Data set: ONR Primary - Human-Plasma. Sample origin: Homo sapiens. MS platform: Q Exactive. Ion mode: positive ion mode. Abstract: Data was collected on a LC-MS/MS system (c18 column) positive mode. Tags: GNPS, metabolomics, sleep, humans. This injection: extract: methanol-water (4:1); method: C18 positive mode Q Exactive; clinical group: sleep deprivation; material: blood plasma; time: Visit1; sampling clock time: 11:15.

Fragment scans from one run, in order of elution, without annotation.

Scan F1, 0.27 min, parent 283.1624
[74.0967, 25];[140.0681, 534];[166.0838, 1000];[167.0872, 32];[283.1624, 100].

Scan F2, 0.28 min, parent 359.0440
[62.9821, 97];[80.9478, 15];[132.0031, 111];[134.0186, 51];[138.0525, 52];[146.0188, 48];[160.0343, 29];[175.0451, 21];[178.0091, 16];[189.0608, 29];[191.0400, 14];[199.9904, 200];[204.0242, 141];[226.0071, 37];[243.0325, 24];[255.0326, 92];[257.0482, 81];[269.0481, 590];[270.0504, 23];[271.0630, 17];[283.0269, 21];[287.0587, 179];[301.0380, 136];[313.0357, 22];[315.0535, 52];[341.0335, 12];[359.0437, 1000].

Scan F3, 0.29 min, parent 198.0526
[80.9480, 255];[82.9450, 130];[84.9597, 6];[126.0316, 10];[137.0684, 11];[138.0525, 35];[152.0681, 9];[153.0634, 28];[155.0783, 10];[179.0899, 19];[180.0738, 6];[181.0583, 17];[198.0526, 1000].

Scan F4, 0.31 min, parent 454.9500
[80.9480, 417];[96.9217, 56];[112.8959, 20];[162.0506, 29];[244.8714, 24];[381.0254, 24];[396.9906, 1000];[397.9938, 53];[408.9837, 27];[418.9823, 220];[454.9485, 74].

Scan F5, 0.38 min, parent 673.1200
[51.0679, 24];[140.9606, 28];[199.9911, 35];[204.0246, 44];[247.0686, 42];[279.0561, 60];[315.0793, 760];[337.0616, 1000];[338.0644, 55];[359.0430, 33];[365.6519, 35];[381.0256, 336].

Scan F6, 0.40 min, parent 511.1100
[56.9652, 27];[91.9096, 27];[225.0357, 30];[225.0551, 179];[243.0654, 201];[261.0757, 39];[269.0425, 85];[287.0547, 407];[305.0654, 158];[331.0443, 1000];[332.0492, 53];[349.0543, 93].

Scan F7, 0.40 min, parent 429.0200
[56.9653, 76];[199.0753, 80];[225.0547, 292];[243.0652, 260];[261.0760, 67];[269.0446, 127];[287.0543, 513];[287.0831, 30];[305.0651, 194];[331.0444, 1000];[332.0461, 76];[349.0535, 34].

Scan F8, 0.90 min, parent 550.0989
[112.0996, 64];[126.1374, 42];[129.1413, 35];[146.0600, 202];[188.0705, 1000];[205.0971, 331];[302.0210, 58].

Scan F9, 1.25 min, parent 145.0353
[84.9597, 196];[97.0076, 97];[102.9701, 55];[118.0651, 229];[122.0192, 1000].

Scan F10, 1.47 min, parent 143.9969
[56.9652, 31];[84.9598, 1000];[97.0077, 131];[102.9703, 275];[120.0235, 333];[120.9807, 102];[122.0192, 395].

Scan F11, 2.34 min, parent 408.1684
[86.0057, 118];[95.0852, 81];[102.8795, 55];[115.8732, 59];[125.1624, 58];[132.0114, 1000];[167.8286, 72];[198.0938, 116];[408.1670, 449].

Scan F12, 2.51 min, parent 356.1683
[50.9215, 18];[110.1042, 25];[178.0555, 23];[207.1694, 25];[356.1698, 1000].

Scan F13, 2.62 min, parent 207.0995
[54.9359, 27];[59.0570, 39];[84.9598, 1000];[86.9604, 34];[102.9703, 192];[120.9809, 58];[125.9860, 70];[143.9969, 374];[207.0992, 521].

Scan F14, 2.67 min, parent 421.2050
[61.9212, 24];[86.0062, 33];[132.0114, 203];[212.1107, 126];[258.1159, 118];[282.9259, 35];[421.2046, 1000].

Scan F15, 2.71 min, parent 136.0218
[91.0544, 63];[93.0701, 50];[107.0495, 35];[136.0216, 1000].

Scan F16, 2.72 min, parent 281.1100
[60.0812, 983];[85.1036, 28];[102.9350, 25];[127.0743, 27];[180.0213, 1000];[181.0238, 36];[211.1429, 28];[222.0320, 875];[223.0355, 48].

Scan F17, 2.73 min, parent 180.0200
[56.9653, 1000];[97.9915, 336];[113.9635, 40];[116.0020, 421];[116.9720, 140];[134.0123, 371];[134.9957, 27];[152.0236, 87];[155.9755, 25];[171.9799, 26];[180.0217, 44].

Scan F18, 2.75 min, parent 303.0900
[112.0988, 71];[157.0037, 38];[216.0190, 874];[237.0915, 38];[244.0135, 1000];[245.0167, 59];[303.0869, 890].

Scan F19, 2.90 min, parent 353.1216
[87.0808, 49];[135.9143, 61];[292.7817, 57];[353.1208, 1000].

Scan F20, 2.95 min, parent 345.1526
[57.0260, 33];[60.0227, 31];[70.0655, 85];[90.9652, 32];[112.0996, 358];[117.1244, 36];[302.0198, 171];[345.1510, 1000].

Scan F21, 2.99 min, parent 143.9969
[78.9971, 22];[79.0181, 42];[84.9598, 1000];[97.0076, 182];[102.0129, 23];[102.9702, 280];[120.0236, 468];[120.9808, 120];[122.0192, 662].

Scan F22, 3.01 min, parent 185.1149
[59.0044, 31];[84.9597, 1000];[102.9703, 257];[134.0127, 54];[135.0317, 51];[143.9968, 83];[162.0078, 198];[185.1149, 268].

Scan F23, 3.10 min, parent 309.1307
[64.9375, 22];[104.1364, 30];[186.9246, 30];[309.1308, 1000].

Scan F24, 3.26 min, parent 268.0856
[74.9372, 49];[189.0422, 63];[227.0594, 353];[245.0695, 1000];[263.0806, 445].

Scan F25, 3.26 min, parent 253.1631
[122.0600, 40];[126.0551, 26];[192.1381, 151];[193.1418, 33];[202.1222, 38];[220.1332, 1000];[221.1367, 369];[253.1633, 382].

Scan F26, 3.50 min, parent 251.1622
[91.9126, 98];[161.7957, 74];[164.1932, 72];[251.1614, 1000].

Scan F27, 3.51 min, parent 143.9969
[56.9651, 45];[60.9581, 54];[78.9972, 25];[79.0180, 119];[84.9598, 1000];[88.0233, 70];[97.0076, 206];[102.9703, 224];[120.0236, 442];[120.9808, 118];[121.9660, 44];[122.0192, 845].

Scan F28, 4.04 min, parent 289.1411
[58.0104, 48];[79.0553, 50];[90.9768, 824];[160.0217, 139];[220.9341, 107];[242.9060, 90];[289.1404, 1000].

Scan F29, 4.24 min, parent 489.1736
[91.9135, 77];[154.9332, 71];[172.9430, 270];[190.9528, 359];[195.9580, 101];[198.9716, 59];[327.1635, 125];[345.1743, 121];[363.1853, 107];[401.7144, 69];[407.1170, 100];[425.1306, 298];[443.1419, 1000];[444.1426, 118].

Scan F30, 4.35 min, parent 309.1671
[75.9203, 59];[79.8972, 55];[80.9480, 65];[104.8872, 67];[128.9492, 61];[278.2805, 64];[309.1685, 1000].

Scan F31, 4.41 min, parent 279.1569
[56.9387, 33];[76.0051, 39];[80.9481, 199];[91.9137, 57];[158.8577, 40];[204.0438, 49];[279.1564, 1000].

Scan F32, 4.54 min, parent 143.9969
[56.9652, 74];[60.9581, 91];[62.9294, 67];[70.0131, 36];[78.9974, 33];[79.0180, 433];[84.9598, 941];[88.0231, 215];[97.0076, 194];[97.0284, 22];[102.9703, 222];[103.0208, 28];[120.0235, 354];[120.9649, 30];[120.9809, 107];[121.9661, 368];[122.0192, 1000];[128.0620, 22].

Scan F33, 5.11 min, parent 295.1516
[69.0698, 31];[81.0699, 51];[91.9089, 30];[93.0697, 31];[95.0854, 35];[113.9502, 27];[239.7815, 30];[277.2150, 52];[295.1517, 1000].

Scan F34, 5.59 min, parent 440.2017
[135.1136, 137];[275.2012, 188];[440.2025, 1000].

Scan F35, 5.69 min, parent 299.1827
[74.0174, 60];[80.9481, 60];[83.9184, 55];[112.0997, 130];[245.7276, 72];[253.1798, 91];[271.1430, 81];[299.1806, 1000].

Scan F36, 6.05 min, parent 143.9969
[56.9653, 146];[60.9580, 82];[62.9295, 184];[70.0129, 126];[73.0650, 26];[79.0181, 1000];[80.0160, 28];[83.0859, 23];[84.9598, 521];[88.0232, 632];[89.0212, 24];[97.0079, 88];[97.0286, 27];[99.8912, 23];[102.9702, 109];[103.9555, 78];[120.0233, 97];[120.9648, 83];[120.9806, 24];[121.9662, 850];[122.0192, 394].

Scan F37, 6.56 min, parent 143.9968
[56.9653, 126];[60.9578, 25];[62.9295, 167];[70.0129, 119];[79.0181, 989];[84.9599, 277];[88.0232, 702];[97.0284, 26];[102.9703, 49];[103.9554, 47];[120.0236, 47];[120.9649, 105];[121.9662, 1000];[122.0192, 238].

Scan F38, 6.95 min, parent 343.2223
[70.9570, 43];[112.0997, 504];[292.2140, 49];[302.0189, 206];[343.2222, 1000].

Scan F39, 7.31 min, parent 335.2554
[57.0705, 69];[67.0547, 69];[69.0702, 97];[81.0699, 122];[83.0856, 80];[88.0805, 64];[90.9264, 57];[91.9095, 61];[95.0856, 139];[107.0852, 65];[128.1409, 56];[228.1135, 88];[319.2998, 88];[335.2544, 1000].

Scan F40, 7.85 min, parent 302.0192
[70.0654, 233];[71.9296, 95];[72.9375, 135];[90.9477, 110];[97.0758, 41];[99.0916, 44];[99.9478, 93];[101.9637, 25];[108.9583, 40];[112.0995, 1000];[114.9355, 37];[116.9506, 103];[117.9585, 25];[125.9606, 27];[132.9454, 39];[148.9769, 26];[150.9925, 26];[156.0888, 26];[157.0054, 70];[174.0085, 35];[213.1150, 22];[261.0169, 35];[279.1710, 21];[302.0193, 82].

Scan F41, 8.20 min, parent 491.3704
[50.0505, 47];[57.0703, 258];[77.9691, 60];[90.9766, 74];[91.9105, 61];[105.0112, 55];[160.8284, 75];[211.0694, 94];[213.9113, 64];[268.1394, 76];[269.1482, 82];[273.8592, 73];[323.1055, 73];[379.1659, 89];[387.3459, 69];[412.3269, 68];[429.6608, 64];[449.2733, 61];[455.6532, 84];[491.3722, 1000].

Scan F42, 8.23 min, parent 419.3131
[50.8953, 53];[84.9396, 78];[266.0000, 81];[313.2051, 280];[314.2099, 116];[331.2134, 107];[359.2162, 109];[419.3116, 1000].

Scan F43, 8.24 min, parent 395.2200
[116.9721, 309];[116.9845, 237];[131.0003, 205];[140.0005, 84];[142.9999, 184];[145.0155, 307];[157.0157, 182];[158.9953, 322];[167.0366, 177];[170.9953, 217];[173.0107, 733];[174.9900, 747];[177.0055, 482];[181.0518, 69];[185.0102, 264];[187.0260, 227];[189.0054, 866];[191.0205, 170];[195.0680, 183];[199.0258, 188];[203.0206, 265];[209.0832, 178];[313.1683, 355];[330.1808, 359];[331.1775, 1000];[348.1907, 87];[349.1881, 614];[367.1995, 182].

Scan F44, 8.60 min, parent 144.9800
[62.9295, 201];[103.9557, 105];[120.9648, 29];[121.9662, 1000];[144.9823, 36].

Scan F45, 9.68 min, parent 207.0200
[115.9640, 1000];[116.9721, 61];[133.9745, 444];[156.9907, 42];[165.9911, 91];[184.0014, 128].

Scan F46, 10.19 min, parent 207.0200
[115.9641, 1000];[116.9716, 47];[133.9746, 366];[156.9901, 49];[165.9906, 55];[184.0019, 106].

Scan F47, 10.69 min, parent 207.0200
[115.9641, 1000];[116.9721, 56];[133.9746, 362];[156.9908, 42];[165.9905, 63];[184.0016, 110].

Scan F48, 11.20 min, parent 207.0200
[84.9458, 22];[115.9640, 1000];[116.9723, 59];[133.9745, 359];[156.9907, 39];[165.9910, 60];[184.0015, 116].

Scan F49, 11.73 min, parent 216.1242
[66.0340, 24];[93.0445, 24];[130.0015, 19];[133.0758, 41];[134.0716, 246];[147.0927, 19];[148.0869, 149];[151.9396, 49];[174.1025, 81];[175.0975, 149];[216.1263, 1000].

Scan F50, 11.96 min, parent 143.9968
[56.9652, 107];[60.9581, 81];[61.9282, 53];[62.9294, 213];[70.0128, 104];[79.0180, 666];[84.9598, 697];[88.0232, 451];[90.0195, 20];[97.0076, 52];[97.0285, 21];[102.9702, 145];[103.9555, 95];[116.9718, 55];[118.9673, 33];[119.9682, 39];[120.0236, 59];[120.9649, 279];[120.9800, 61];[121.9661, 1000];[122.0192, 279];[134.0123, 21].

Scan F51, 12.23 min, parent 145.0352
[62.9294, 99];[84.9598, 170];[97.0076, 115];[102.9702, 56];[103.9554, 55];[104.0086, 22];[121.9661, 539];[122.0192, 1000].

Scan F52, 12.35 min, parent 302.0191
[70.0655, 122];[72.9375, 87];[90.9478, 73];[102.0883, 64];[112.0994, 1000];[114.8563, 68];[124.9464, 67];[237.9079, 425];[302.0197, 82].
